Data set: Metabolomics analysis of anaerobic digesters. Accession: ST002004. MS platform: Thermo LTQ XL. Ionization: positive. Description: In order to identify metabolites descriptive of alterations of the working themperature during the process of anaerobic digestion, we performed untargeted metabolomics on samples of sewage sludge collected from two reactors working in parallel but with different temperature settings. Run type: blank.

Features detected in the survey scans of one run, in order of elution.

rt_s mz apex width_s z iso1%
1477 268.103 1.0e4 26 - -
1477 199.188 6.2e3 25 - -
1477 61.047 5.0e3 11 - -
1478 164.106 2.4e4 5 - -
1478 251.185 6.1e3 9 - -
1479 350.326 6.0e3 18 - -
1479 118.116 4.6e3 21 - -
1480 164.122 6.5e3 15 - -
1480 164.120 4.7e3 12 - -
1481 104.992 8.8e3 18 - -
1481 419.276 7.4e3 16 - -
1482 79.989 3.7e5 6 - -
1482 371.298 5.6e3 8 - -
1483 124.095 6.4e3 16 - -
1484 164.140 5.9e3 9 - -
1485 326.068 1.1e4 11 - -
1485 83.060 9.4e3 13 - -
1486 59.062 5.7e3 10 - -
1488 80.993 5.1e3 7 - -
1490 60.044 3.3e5 15 - -
1490 81.044 9.1e3 8 - -
1491 268.096 1.5e4 6 - -
1491 397.294 6.1e3 11 - -
1492 328.320 6.5e3 14 - -
1492 150.094 5.9e3 11 - -
1493 114.893 8.9e3 4 - -
1494 165.109 6.3e4 5 - -
